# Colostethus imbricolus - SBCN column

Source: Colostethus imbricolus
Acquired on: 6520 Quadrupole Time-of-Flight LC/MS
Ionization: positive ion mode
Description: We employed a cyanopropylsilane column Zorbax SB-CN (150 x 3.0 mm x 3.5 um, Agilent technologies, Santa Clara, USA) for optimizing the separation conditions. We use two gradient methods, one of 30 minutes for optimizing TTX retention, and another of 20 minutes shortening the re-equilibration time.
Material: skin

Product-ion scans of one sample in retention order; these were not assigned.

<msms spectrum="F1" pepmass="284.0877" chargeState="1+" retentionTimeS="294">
<productMz>69.0309 105.0667 111.1076 113.1074 122.0946 150.1285 164.1431 178.1622 190.1594 206.1910 220.2089 268.0963</productMz>
<ab>58 23 36 42 44 49 36 110 25 999 208 28</ab>
</msms>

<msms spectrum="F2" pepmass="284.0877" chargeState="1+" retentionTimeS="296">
<productMz>67.0567 68.0504 70.0641 80.0517 98.0950 108.0796 110.0957 119.0805 150.1242 151.1346 164.1412 166.1570 204.1759 206.0468 206.1905 220.2052</productMz>
<ab>23 127 39 56 23 31 28 28 39 28 56 53 30 51 999 235</ab>
</msms>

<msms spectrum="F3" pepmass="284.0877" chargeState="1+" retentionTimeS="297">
<productMz>60.0783 70.0781 114.0890 150.1271 164.1450 166.1625 204.1759 206.1929 207.1923 220.2072</productMz>
<ab>31 63 88 149 59 49 24 999 59 175</ab>
</msms>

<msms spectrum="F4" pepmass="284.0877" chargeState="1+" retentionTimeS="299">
<productMz>45.0608 57.0703 79.0569 91.0565 93.0724 114.0900 123.1051 136.1057 137.1162 150.1251 164.1440 166.1673 204.1761 206.1904 207.1848 220.2064</productMz>
<ab>28 39 47 45 39 27 44 31 26 117 62 25 24 999 27 108</ab>
</msms>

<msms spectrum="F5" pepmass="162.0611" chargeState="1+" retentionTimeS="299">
<productMz>69.9849 106.0635 131.0776 146.0966 148.1602</productMz>
<ab>91 342 999 858 52</ab>
</msms>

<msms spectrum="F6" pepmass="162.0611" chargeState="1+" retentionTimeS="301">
<productMz>43.0208 58.9298 131.0727 131.1457 146.0986</productMz>
<ab>319 45 679 55 999</ab>
</msms>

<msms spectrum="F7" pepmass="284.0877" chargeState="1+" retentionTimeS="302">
<productMz>43.0542 57.0742 60.0833 69.0687 79.0576 95.0762 112.1112 114.0910 121.0949 122.0969 150.1275 164.1436 204.1790 206.1911 220.2079 221.0475 225.1960</productMz>
<ab>31 70 131 41 28 34 27 31 38 110 49 149 25 999 235 23 44</ab>
</msms>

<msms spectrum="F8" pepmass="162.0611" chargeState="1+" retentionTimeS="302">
<productMz>131.0721 131.1494 144.0833 145.0869 146.0979 147.1008</productMz>
<ab>999 64 322 644 911 130</ab>
</msms>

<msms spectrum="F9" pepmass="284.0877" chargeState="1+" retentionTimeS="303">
<productMz>69.0726 93.0747 97.0824 114.0939 122.0992 136.1169 150.1309 164.1479 178.1629 190.1584 192.1759 206.1916 220.2090</productMz>
<ab>53 58 58 134 25 53 95 53 25 89 20 999 180</ab>
</msms>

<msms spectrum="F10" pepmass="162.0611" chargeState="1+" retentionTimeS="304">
<productMz>85.0274 90.9646 130.0700 130.1187 131.0762 145.0872 146.0946 146.1821 160.1154</productMz>
<ab>64 43 319 27 361 136 999 62 122</ab>
</msms>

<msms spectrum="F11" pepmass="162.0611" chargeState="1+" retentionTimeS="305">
<productMz>43.0199 57.0328 80.0462 80.0914 80.1098 91.0479 117.0730 130.0589 131.0763 133.9279 145.0857 146.0981</productMz>
<ab>999 299 350 35 29 152 31 291 559 92 338 583</ab>
</msms>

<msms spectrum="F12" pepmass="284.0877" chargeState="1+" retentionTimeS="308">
<productMz>44.0500 60.0869 69.0666 79.0561 81.0751 97.0879 98.0968 105.0708 108.0789 114.0896 136.1157 164.1428 178.1527 179.1677 190.1572 202.1698 205.1715 206.1929 208.1207 220.2088</productMz>
<ab>93 97 64 38 20 59 61 49 53 153 98 122 63 85 50 41 30 999 20 355</ab>
</msms>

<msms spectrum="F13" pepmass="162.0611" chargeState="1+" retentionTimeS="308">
<productMz>58.0699 59.0725 60.0821 105.0747 131.0718 145.0866 146.0978 146.1839 147.1112 147.1515 160.1058</productMz>
<ab>58 75 245 127 95 175 999 54 669 103 95</ab>
</msms>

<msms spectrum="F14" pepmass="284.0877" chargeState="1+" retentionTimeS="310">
<productMz>44.0493 57.0723 60.0826 71.0810 79.0584 96.0780 97.0909 108.0832 114.0913 124.1122 134.0923 136.1141 137.1236 164.1414 204.1718 206.1896 220.2029</productMz>
<ab>58 89 100 47 123 71 48 65 205 101 42 54 87 217 100 999 105</ab>
</msms>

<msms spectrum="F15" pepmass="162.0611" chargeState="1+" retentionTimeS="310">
<productMz>43.0189 44.0524 58.0690 60.0826 131.0568 145.0858 146.1028</productMz>
<ab>497 320 999 352 62 390 67</ab>
</msms>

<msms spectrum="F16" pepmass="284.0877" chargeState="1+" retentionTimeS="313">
<productMz>58.0648 69.0665 96.0839 107.0854 108.8585 114.0893 119.0813 122.1012 126.1316 137.1213 178.1494 179.1712 206.1916 220.2105</productMz>
<ab>77 66 29 142 22 182 81 69 31 53 67 31 999 165</ab>
</msms>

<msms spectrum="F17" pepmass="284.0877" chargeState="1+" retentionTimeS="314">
<productMz>69.0726 93.0742 96.0871 97.0634 109.0886 110.0973 114.1126 123.1165 136.1151 150.1330 164.1401 165.1506 166.1590 206.1898 206.8347 207.0602 220.1386 220.2068</productMz>
<ab>166 161 25 130 240 49 325 25 107 39 80 44 151 999 37 34 105 482</ab>
</msms>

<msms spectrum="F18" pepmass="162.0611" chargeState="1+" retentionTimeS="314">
<productMz>41.0388 43.0168 43.0533 45.0587 58.0676 59.0704 145.0896 146.0946</productMz>
<ab>366 999 68 587 547 405 52 234</ab>
</msms>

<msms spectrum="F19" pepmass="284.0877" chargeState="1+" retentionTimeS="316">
<productMz>42.0348 43.0569 57.0678 73.0634 81.0678 114.0949 115.0807 150.1254 150.1909 205.0025 206.1906 206.9012 207.0371 220.2075 221.1057 222.2142</productMz>
<ab>31 104 238 51 574 999 101 290 25 40 981 39 39 119 55 50</ab>
</msms>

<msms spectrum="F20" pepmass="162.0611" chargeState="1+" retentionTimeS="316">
<productMz>43.0195 43.0657 44.0492 45.0572 57.0353 58.0648 60.0845 85.0286 143.0742 145.1238</productMz>
<ab>999 50 288 681 278 332 870 271 517 131</ab>
</msms>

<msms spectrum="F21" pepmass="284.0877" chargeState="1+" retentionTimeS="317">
<productMz>43.0576 57.0700 58.0656 105.0721 113.1075 113.1348 114.0937 121.9485 136.1026 150.1229 164.1384 164.1750 190.1568 206.1911 220.2089 220.9192</productMz>
<ab>62 27 246 265 159 51 720 53 230 134 106 42 34 999 100 78</ab>
</msms>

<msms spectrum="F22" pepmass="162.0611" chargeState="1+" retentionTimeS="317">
<productMz>41.0426 43.0191 44.0475 45.0572 58.0638 60.0855 62.9377 128.9513 131.0687 146.0862</productMz>
<ab>95 999 181 522 870 248 75 57 256 210</ab>
</msms>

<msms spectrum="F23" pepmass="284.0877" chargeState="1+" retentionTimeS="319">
<productMz>44.0483 60.0809 96.0787 113.9737 114.0952 115.0954 142.1600 150.1247 167.1594 178.1509 206.1887 213.9476 220.2088</productMz>
<ab>254 170 263 35 999 262 138 134 41 125 831 21 157</ab>
</msms>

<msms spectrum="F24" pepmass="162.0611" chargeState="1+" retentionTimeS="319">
<productMz>43.0173 45.0576 45.9477 57.0348 58.0661 60.0825 102.0918 130.0663 146.1022</productMz>
<ab>664 137 150 762 999 718 266 165 138</ab>
</msms>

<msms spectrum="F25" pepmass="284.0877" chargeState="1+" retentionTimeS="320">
<productMz>43.0212 43.0530 60.0817 96.0865 96.1230 107.0856 114.0910 206.1911 206.9750 220.2111</productMz>
<ab>307 377 203 209 64 310 999 814 57 144</ab>
</msms>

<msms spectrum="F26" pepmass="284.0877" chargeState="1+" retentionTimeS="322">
<productMz>43.0544 67.0522 69.0643 96.0749 105.0650 114.0891 164.1425 206.1878 220.2062 238.2345</productMz>
<ab>404 78 270 266 153 999 53 579 566 101</ab>
</msms>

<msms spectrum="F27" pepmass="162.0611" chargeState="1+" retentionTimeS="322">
<productMz>43.0175 44.0521 45.0593 57.0366 58.0668 59.0739 60.0832 102.0365</productMz>
<ab>798 367 121 203 999 192 169 22</ab>
</msms>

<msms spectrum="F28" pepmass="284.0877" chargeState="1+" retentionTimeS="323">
<productMz>43.0559 69.0683 73.0600 96.0876 97.0862 107.0847 113.1038 114.0892 122.0999 150.8139 206.1888 206.8040 210.8866 220.2173</productMz>
<ab>387 104 53 285 109 393 601 410 324 169 999 81 64 453</ab>
</msms>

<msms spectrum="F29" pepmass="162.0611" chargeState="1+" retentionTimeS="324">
<productMz>43.0182 43.9394 44.0506 45.0571 57.0336 58.0655 59.0735 59.9562 60.0791 85.0306 102.0936</productMz>
<ab>808 53 999 56 110 413 251 145 144 305 250</ab>
</msms>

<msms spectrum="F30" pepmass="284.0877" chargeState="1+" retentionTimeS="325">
<productMz>41.0383 93.0704 113.1178 113.1394 114.0934 164.1449 164.1867 206.1870 206.2583 220.2057 221.2531</productMz>
<ab>145 72 26 23 999 139 32 171 31 73 71</ab>
</msms>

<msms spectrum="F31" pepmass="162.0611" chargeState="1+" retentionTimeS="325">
<productMz>41.0403 43.0199 44.0521 44.9887 57.0389 58.0666 59.0747 60.0807 85.0232 102.0901 159.0566 159.1041</productMz>
<ab>183 999 146 55 30 499 644 433 35 291 48 25</ab>
</msms>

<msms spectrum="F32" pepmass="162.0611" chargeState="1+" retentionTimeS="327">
<productMz>43.0191 45.0612 57.0326 57.0531 57.0807 58.0673 60.0820 85.0291</productMz>
<ab>999 293 340 95 25 702 615 364</ab>
</msms>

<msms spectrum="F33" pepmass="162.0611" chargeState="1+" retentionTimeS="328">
<productMz>43.0207 43.0600 44.0513 58.0679 59.0774 60.0823 79.0563</productMz>
<ab>444 62 241 999 71 80 92</ab>
</msms>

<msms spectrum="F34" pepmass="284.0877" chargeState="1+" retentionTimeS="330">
<productMz>57.0673 68.0535 79.0486 90.9914 96.0810 97.0638 113.9448 114.0908 150.1339 206.1909 220.1953 224.2013</productMz>
<ab>353 220 269 110 204 132 64 424 227 999 612 163</ab>
</msms>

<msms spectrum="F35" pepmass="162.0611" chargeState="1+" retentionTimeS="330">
<productMz>44.0537 45.0560 57.0354 58.0670 59.0729 60.0810 84.0824 132.0706</productMz>
<ab>121 176 232 999 167 631 35 144</ab>
</msms>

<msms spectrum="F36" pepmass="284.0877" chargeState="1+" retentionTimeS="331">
<productMz>77.0374 79.0550 96.0804 97.0683 114.0939 115.0901 192.1774 206.1855 222.1755</productMz>
<ab>85 192 147 122 999 123 26 164 170</ab>
</msms>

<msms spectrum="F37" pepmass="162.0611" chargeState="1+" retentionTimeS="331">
<productMz>43.0184 43.0505 45.0592 58.0672 59.0729 60.0801 78.9912</productMz>
<ab>999 103 230 235 148 474 65</ab>
</msms>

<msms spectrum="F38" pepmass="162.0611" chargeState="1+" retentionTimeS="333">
<productMz>42.0351 43.0203 44.0494 45.0557 57.9965 58.0655 59.0730 60.0830 61.0283 85.0299 146.0964</productMz>
<ab>58 999 26 87 32 182 308 568 56 235 174</ab>
</msms>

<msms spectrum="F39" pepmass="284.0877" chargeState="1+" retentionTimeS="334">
<productMz>44.0136 44.0387 55.0193 69.0671 77.0388 77.0655 96.0807 113.1019 114.0916 136.1135 152.9830 206.1998</productMz>
<ab>439 69 164 46 322 94 669 131 999 183 166 163</ab>
</msms>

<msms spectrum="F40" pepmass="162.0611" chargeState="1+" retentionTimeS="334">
<productMz>43.0187 43.0402 44.0502 57.0369 58.0663 59.0723 60.0804 72.0815</productMz>
<ab>999 295 317 75 269 227 391 70</ab>
</msms>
